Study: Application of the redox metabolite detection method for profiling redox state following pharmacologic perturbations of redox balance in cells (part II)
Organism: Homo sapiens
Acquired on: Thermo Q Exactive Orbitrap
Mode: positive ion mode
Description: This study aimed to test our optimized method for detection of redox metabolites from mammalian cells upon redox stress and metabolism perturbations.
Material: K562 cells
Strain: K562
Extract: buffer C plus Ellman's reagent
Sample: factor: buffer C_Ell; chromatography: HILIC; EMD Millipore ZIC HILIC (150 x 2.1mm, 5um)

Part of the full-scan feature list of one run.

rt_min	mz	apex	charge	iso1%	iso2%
3.90	488.357	1.3e5	-	-	-
3.90	338.113	1.2e5	-	-	-
3.90	83.775	1.2e5	-	-	-
3.93	491.982	3.3e5	-	-	-
3.93	240.142	1.6e5	-	-	-
3.93	91.054	1.4e5	-	-	-
3.93	278.151	1.3e5	-	-	-
3.93	182.165	8.8e4	-	-	-
3.93	272.112	8.8e4	-	-	-
3.93	143.154	6.9e4	-	-	-
3.97	689.213	3.1e5	-	-	-
3.97	421.959	1.7e5	-	-	-
4.00	817.931	4.2e5	-	-	-
4.00	227.102	3.1e5	-	-	-
4.00	436.932	2.3e5	-	-	-
4.00	254.102	1.7e5	-	-	-
4.00	191.164	1.4e5	-	-	-
4.00	90.659	7.2e4	-	-	-
4.04	251.077	7.4e5	-	-	-
4.04	257.113	3.4e5	-	-	-
4.04	435.939	2.9e5	-	-	-
4.04	219.174	1.3e5	-	-	-
4.07	137.046	7.0e5	-	-	-
4.07	172.060	2.1e5	-	-	-
4.07	179.106	1.4e5	-	-	-
4.07	169.061	9.4e4	-	-	-
4.11	258.108	5.2e5	-	-	-
4.11	112.050	5.0e5	-	-	-
4.11	830.900	1.4e5	-	-	-
4.11	195.101	1.1e5	-	-	-
4.11	180.086	1.1e5	-	-	-
4.14	536.165	2.5e5	-	-	-
4.14	250.999	1.7e5	-	-	-
4.14	199.169	1.4e5	-	-	-
4.18	158.117	2.5e5	-	-	-
4.18	130.050	1.4e5	-	-	-
4.21	433.329	2.1e5	-	-	-
4.21	445.034	2.1e5	-	-	-
4.21	90.107	5.4e4	-	-	-
4.25	163.133	1.5e5	-	-	-
4.28	180.065	3.9e5	-	-	-
4.28	319.020	2.1e5	-	-	-
4.28	412.861	1.9e5	-	-	-
4.28	325.142	1.2e5	-	-	-
4.32	290.123	8.7e5	1	16	-
4.32	168.011	2.1e5	-	-	-
4.32	298.114	2.1e5	-	-	-
4.36	186.076	2.8e5	-	-	-
4.36	215.102	2.5e5	-	-	-
4.36	338.018	1.9e5	-	-	-
4.39	326.145	3.1e5	-	-	-
4.39	419.000	2.5e5	-	-	-
4.39	397.980	1.7e5	-	-	-
4.39	103.751	1.3e5	-	-	-
4.43	415.037	7.3e5	-	-	-
4.43	351.010	3.2e5	-	-	-
4.43	350.986	3.1e5	-	-	-
4.43	146.117	2.4e5	-	-	-
4.43	152.057	2.2e5	-	-	-
4.43	90.546	1.8e5	-	-	-
4.43	90.108	1.7e5	-	-	-
4.43	122.096	1.6e5	-	-	-
4.46	418.008	1.1e6	-	-	-
4.46	812.977	9.7e5	1	43	-
4.46	414.228	9.1e5	-	-	-
4.46	414.978	7.9e5	-	-	-
4.46	220.106	7.5e5	-	-	-
4.46	380.963	6.2e5	-	-	-
4.46	90.107	1.5e5	-	-	-
4.50	89.997	4.4e5	-	-	-
4.50	89.995	3.4e5	-	-	-
4.50	116.071	1.7e5	-	-	-
4.50	91.771	1.4e5	-	-	-
4.53	379.971	1.2e6	-	-	-
4.53	115.063	4.8e5	-	-	-
4.53	226.180	2.4e5	-	-	-
4.60	413.910	5.1e5	-	-	-
4.60	412.862	2.6e5	-	-	-
4.64	144.982	1.8e5	-	-	-
4.67	184.097	1.2e6	-	-	-
4.67	103.500	8.3e5	-	-	-
4.67	221.115	6.7e5	-	-	-
4.67	90.055	4.9e5	-	-	-
4.67	328.138	3.5e5	-	-	-
4.67	415.160	2.3e5	-	-	-
4.67	98.024	2.1e5	-	-	-
4.71	227.084	9.6e5	-	-	-
4.71	351.010	3.0e5	-	-	-
4.71	91.053	2.5e5	-	-	-
4.74	158.117	1.2e6	-	-	-
4.74	91.054	9.5e5	-	-	-
4.74	229.154	8.9e5	-	-	-
4.74	180.077	6.7e5	-	-	-
4.74	215.139	6.4e5	-	-	-
4.74	364.989	6.3e5	-	-	-
4.74	307.111	5.9e5	-	-	-
4.74	138.066	5.3e5	-	-	-
4.74	114.037	5.3e5	-	-	-
4.74	88.278	2.7e5	-	-	-
4.74	76.356	2.2e5	-	-	-
